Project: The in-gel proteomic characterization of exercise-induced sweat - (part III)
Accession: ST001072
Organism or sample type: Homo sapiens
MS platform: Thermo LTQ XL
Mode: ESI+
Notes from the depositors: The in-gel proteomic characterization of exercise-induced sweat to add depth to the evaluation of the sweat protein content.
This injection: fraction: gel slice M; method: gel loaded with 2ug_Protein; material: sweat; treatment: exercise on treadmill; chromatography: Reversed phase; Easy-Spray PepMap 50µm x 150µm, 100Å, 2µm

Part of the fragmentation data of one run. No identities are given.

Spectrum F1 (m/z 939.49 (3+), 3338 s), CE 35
strong (>30%): 491.47 521.48 526.42 535.71 618.93 632.31 665.43 670.60 677.13 753.50 765.89 825.44 826.32 879.49 893.29 897.19 919.00 920.68 921.46 922.63 981.07 1005.79 1006.71 1010.03 1058.10 1069.70 1074.33 1091.43 1125.43 1168.60 1236.90 1237.90 1264.95 1282.97 1335.11 1402.81

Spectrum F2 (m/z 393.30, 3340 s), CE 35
strong (>30%): 374.86
medium (5-30%): 279.15 281.24 298.94 299.99 312.99 334.06 335.06 351.87 356.97 365.08 373.08 375.81
weak (<5%): 134.11 280.32 283.29 295.11 295.94 304.88 316.66 322.50 323.22 329.93 331.06 348.35 349.27 352.64 364.44 392.90

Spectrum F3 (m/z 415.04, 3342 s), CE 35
strong (>30%): 326.99
medium (5-30%): 344.74 396.23 397.08
weak (<5%): 300.94 320.92 344.06 355.03 371.19 378.95 399.11

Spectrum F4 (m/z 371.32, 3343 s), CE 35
strong (>30%): 353.25 355.07
medium (5-30%): 146.88 259.05 309.01 330.13 335.26
weak (<5%): 129.05 240.98 253.13 257.02 261.21 276.98 278.01 283.11 298.94 317.21 325.09 327.10 329.46 342.92

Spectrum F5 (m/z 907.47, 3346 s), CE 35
strong (>30%): 792.65 793.29 833.31 836.43 838.75 848.15 848.91 852.86 861.16 865.46 866.62 869.10 871.08 888.77 889.53 894.39
medium (5-30%): 429.49 430.20 641.90 650.93 700.47 709.11 755.21 770.78 777.88 813.38 835.21 837.57 843.76 857.34 860.30 862.54 869.95 880.44 891.24 895.28

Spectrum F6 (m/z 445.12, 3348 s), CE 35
strong (>30%): 427.11 429.08
medium (5-30%): 341.12 351.04 385.99 401.22 409.39 425.12 428.42
weak (<5%): 283.18 309.17 347.30 359.21 377.22 381.40 385.14 389.21 400.58 403.20 404.14 408.68

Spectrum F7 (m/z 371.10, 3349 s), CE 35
strong (>30%): 353.27 355.06
medium (5-30%): 259.14 282.15 283.11 309.17 327.17 329.80 335.02 352.61
weak (<5%): 129.04 146.32 147.20 240.45 241.37 256.89 277.17 280.97 299.19 311.22 317.34 325.18 326.44 350.48 351.34

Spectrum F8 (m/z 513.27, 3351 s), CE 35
strong (>30%): 441.31 495.08
medium (5-30%): 377.04 399.13 419.01 420.19 453.25 454.01 467.06 477.07 478.11 483.10 494.38 496.11 513.10
weak (<5%): 295.27 369.28 385.09 416.90 425.03 442.40 449.44 455.14 468.40 469.19 471.54 472.96 475.30 489.29 492.24 493.08

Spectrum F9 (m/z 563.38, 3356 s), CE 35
strong (>30%): 448.97 475.06 504.05 505.35 545.22
medium (5-30%): 331.37 341.16 389.11 391.15 401.06 427.17 429.51 435.26 445.58 447.07 463.40 467.09 469.02 470.12 487.90 489.17 503.37 506.72 509.27 517.10 519.22 521.89 523.28 527.02 532.42 535.11 543.25 544.50 546.35 554.36 563.25

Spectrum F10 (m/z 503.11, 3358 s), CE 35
strong (>30%): 281.07
medium (5-30%): 221.13 298.47 341.18 415.09 443.24 444.17 484.26 485.04
weak (<5%): 265.07 389.19 409.00 457.17 461.82 467.15 482.72 486.11 494.02 502.80

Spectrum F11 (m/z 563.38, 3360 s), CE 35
strong (>30%): 449.03 475.13 503.93 505.35 527.21 545.12
medium (5-30%): 221.18 341.07 387.35 389.54 401.23 429.39 447.59 456.61 461.29 468.74 487.18 491.92 498.04 499.37 502.75 506.50 509.31 516.79 517.72 519.23 521.12 521.93 525.01 526.55 542.80 543.43 544.40 546.20 554.65 563.02

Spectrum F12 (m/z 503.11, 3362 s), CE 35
strong (>30%): 281.04
medium (5-30%): 221.18 298.62 341.09 415.08 484.19 485.08
weak (<5%): 265.04 327.09 371.25 389.20 408.24 409.01 442.99 443.99 459.32 461.45 467.21 483.41 486.13 502.95

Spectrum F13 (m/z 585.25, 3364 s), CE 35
strong (>30%): 369.25 395.27 413.20 439.24 567.28
medium (5-30%): 351.21 449.17 457.29 470.93 483.16 491.09 525.56 526.25 527.20 539.04 541.21 543.81 549.31 558.55 565.10 566.40 568.36
weak (<5%): 303.07 375.43 414.02 455.05 474.70 484.84 492.11 500.38 508.31 509.17 522.04 536.03 537.59 540.22

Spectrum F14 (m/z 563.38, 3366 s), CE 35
strong (>30%): 429.40 449.25 475.10 504.03 505.54 545.07 545.92
medium (5-30%): 273.36 313.27 329.27 341.04 371.38 387.53 389.06 391.16 400.99 407.60 427.04 445.21 447.44 469.09 469.98 487.37 498.88 502.88 506.36 517.03 519.84 521.03 521.93 524.99 527.20 535.78 543.13 544.39 563.15

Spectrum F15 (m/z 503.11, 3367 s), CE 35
strong (>30%): 281.06
medium (5-30%): 221.11 298.83 341.21 408.82 415.09 444.19 467.40 484.28 485.17
weak (<5%): 265.02 371.25 389.06 443.32 456.40 457.14 461.90 466.62 483.06

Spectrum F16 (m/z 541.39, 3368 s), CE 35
strong (>30%): 522.48 523.18
medium (5-30%): 174.96 233.01 272.03 290.87 348.89 367.25 369.41 404.72 411.25 427.06 428.18 445.02 446.94 447.94 462.19 479.04 481.32 482.11 483.04 494.91 496.30 497.34 499.85 503.19 504.98 506.15 512.59 513.44 519.89 520.98 524.10
weak (<5%): 328.85 485.24 507.39

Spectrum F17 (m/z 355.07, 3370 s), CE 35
strong (>30%): 266.95
medium (5-30%): 284.96 337.10
weak (<5%): 339.05

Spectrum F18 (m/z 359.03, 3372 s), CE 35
strong (>30%): 341.03
medium (5-30%): 268.16 269.11 270.10 327.04 339.02 358.89
weak (<5%): 264.99 267.04 271.01 278.90 285.03 287.00 288.07 296.41 311.91 314.43 316.85 317.97 331.31 341.89 342.99

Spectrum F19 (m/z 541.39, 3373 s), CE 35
strong (>30%): 481.99 523.00
medium (5-30%): 174.95 232.98 290.99 349.09 405.02 427.12 447.16 480.76 483.01 497.08 499.88 501.07 505.02 506.00 521.33 524.34 532.47
weak (<5%): 367.32 369.15 423.19 424.84 441.20 447.88 449.16 465.06 465.98 469.07 477.33 495.22 496.23 512.82 513.45 533.33 541.02

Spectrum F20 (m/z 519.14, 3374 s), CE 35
strong (>30%): 281.04 459.77 478.14 500.27 501.16
medium (5-30%): 383.11 404.81 415.03 421.19 423.21 425.10 426.09 427.27 431.17 432.31 439.20 441.38 446.42 447.20 456.14 457.09 462.80 473.42 475.08 477.50 481.10 482.47 483.15 491.04 494.46 495.78 499.31 502.35 503.08 519.18
weak (<5%): 382.23

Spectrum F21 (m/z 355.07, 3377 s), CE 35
strong (>30%): 267.00
medium (5-30%): 284.93 339.06
weak (<5%): 336.19 337.05

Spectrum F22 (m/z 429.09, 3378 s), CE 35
strong (>30%): 341.12
medium (5-30%): 318.96 358.52 411.09
weak (<5%): 410.45

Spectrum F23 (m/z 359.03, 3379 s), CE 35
strong (>30%): 341.01
medium (5-30%): 268.02 269.08 270.05 326.99
weak (<5%): 264.88 271.15 285.66 287.11 296.16 300.08 313.12 314.84 316.87 318.05 331.23 338.58 339.36 342.15 343.03 359.13

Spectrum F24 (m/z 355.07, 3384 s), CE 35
strong (>30%): 267.06
medium (5-30%): 284.88
weak (<5%): 337.06 339.06

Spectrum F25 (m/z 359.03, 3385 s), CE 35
strong (>30%): 341.13
medium (5-30%): 268.23 269.09 270.05 271.09 288.12 296.22 315.04 326.90 340.50 342.33 358.74
weak (<5%): 265.08 286.40 287.10 295.28 299.10 299.86 312.99 314.15 317.23 318.12 322.86 339.02 343.07

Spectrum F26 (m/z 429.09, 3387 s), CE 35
strong (>30%): 341.07
medium (5-30%): 319.04 358.25 411.09
weak (<5%): 358.85 410.23

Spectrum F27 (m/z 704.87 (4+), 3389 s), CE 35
strong (>30%): 644.66 677.11 686.18 687.17 768.26 824.54 890.75
medium (5-30%): 569.18 576.43 583.15 584.65 590.29 591.07 607.16 610.62 619.79 636.50 641.20 641.82 645.35 646.17 648.82 651.29 656.67 659.01 668.94 674.21 684.01 685.16 693.59 732.50 733.33 825.37 857.59 905.72 960.04

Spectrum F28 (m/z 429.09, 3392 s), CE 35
strong (>30%): 341.07
medium (5-30%): 318.93 358.12 358.96 411.06
weak (<5%): 387.53 410.32

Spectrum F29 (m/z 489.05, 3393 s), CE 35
strong (>30%): 401.06
medium (5-30%): 374.49 375.22 394.89 418.53 429.20 430.07 445.89 446.77 452.70 469.14 470.50 471.20
weak (<5%): 353.39 391.63 393.22 395.62 400.45 417.47 427.20 434.96 443.26 444.74 447.91 451.36 458.96 468.14 472.04 480.77 489.21

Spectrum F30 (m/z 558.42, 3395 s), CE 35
strong (>30%): 541.21
medium (5-30%): 175.09 233.00 291.06 499.00 540.05
weak (<5%): 348.52 349.22 406.84 465.07 522.01 538.99

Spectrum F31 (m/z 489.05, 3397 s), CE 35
strong (>30%): 401.21
medium (5-30%): 374.43 395.01 430.17 452.59 468.98 470.40 471.07
weak (<5%): 352.97 361.19 375.15 412.19 413.11 418.24 426.10 429.10 442.98 444.13 445.35 446.30 448.55 453.36 460.74 468.02 472.15 488.82

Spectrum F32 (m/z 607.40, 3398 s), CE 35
strong (>30%): 492.99 513.27 548.04 587.03 588.72 589.40
medium (5-30%): 375.53 419.62 433.17 435.36 470.92 472.11 473.52 475.13 494.20 506.37 511.06 528.32 530.80 531.88 535.20 543.69 544.92 547.15 549.20 551.01 560.89 562.01 562.89 566.61 569.14 570.43 571.12 590.42 591.28 607.28

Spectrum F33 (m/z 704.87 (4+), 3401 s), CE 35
strong (>30%): 585.03 590.01 641.43 645.02 685.94 687.18 732.66 768.07 824.89 874.37
medium (5-30%): 500.13 526.66 535.46 568.68 575.77 591.05 609.03 610.17 610.85 614.49 624.80 642.34 645.96 647.71 668.06 669.10 677.35 681.78 682.73 684.97 688.61 691.26 695.57 768.71 909.49 960.22

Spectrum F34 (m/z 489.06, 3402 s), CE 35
strong (>30%): 401.01 471.22
medium (5-30%): 395.17 429.56 453.30 469.26 470.35
weak (<5%): 353.14 374.35 375.17 418.74 443.12 445.20 447.88 452.33 468.16 472.20

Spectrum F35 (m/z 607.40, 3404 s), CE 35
strong (>30%): 547.96 589.05
medium (5-30%): 471.14 477.91 493.21 511.15 512.47 513.23 514.06 531.29 532.59 542.84 543.67 546.86 550.72 560.89 562.60 563.22 565.89 571.05 578.75 586.89 587.52 588.38 589.92 590.83
weak (<5%): 221.26 319.02 383.14 479.08 492.57 534.87 566.86 569.28 585.91 595.99

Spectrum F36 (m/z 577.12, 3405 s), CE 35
strong (>30%): 281.14 355.14 371.31 414.98 429.54 462.82 518.06 557.31 559.13
medium (5-30%): 215.29 221.05 266.99 273.41 287.31 345.16 403.17 441.17 480.78 482.05 482.95 487.43 488.55 489.30 513.47 516.97 531.05 532.48 535.09 535.94 539.10 541.19 547.01 549.37 556.54 558.34 560.03

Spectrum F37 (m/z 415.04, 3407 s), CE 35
strong (>30%): 327.02
medium (5-30%): 344.88 396.23 397.16
weak (<5%): 300.93 320.99 344.12 371.10 399.18

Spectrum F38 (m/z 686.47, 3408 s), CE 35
strong (>30%): 667.98 668.65
medium (5-30%): 511.16 571.96 626.87 645.07
weak (<5%): 550.19 551.14 572.89 590.26 591.99 639.81 642.24 650.54 655.44 656.30 666.29 669.40

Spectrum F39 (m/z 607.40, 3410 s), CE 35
strong (>30%): 589.18
medium (5-30%): 383.06 439.23 449.36 471.08 473.46 489.48 493.14 503.20 513.17 514.06 519.19 520.06 521.73 531.52 544.47 546.70 547.93 549.33 560.71 562.50 563.38 564.80 565.86 568.73 571.27 579.11 587.19 588.53 590.16
weak (<5%): 354.96 381.14 425.38 526.60 533.40 545.42

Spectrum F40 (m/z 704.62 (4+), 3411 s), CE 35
strong (>30%): 585.24 641.67 669.04 677.27 686.60 687.46 732.79 768.25 824.59 874.46 890.70 960.37
medium (5-30%): 449.46 503.84 526.55 536.05 569.39 583.23 590.37 591.21 593.20 611.36 618.87 632.76 645.41 667.54 684.43 727.16 728.31 825.22 857.81 891.42 897.69 906.18 909.76 961.17
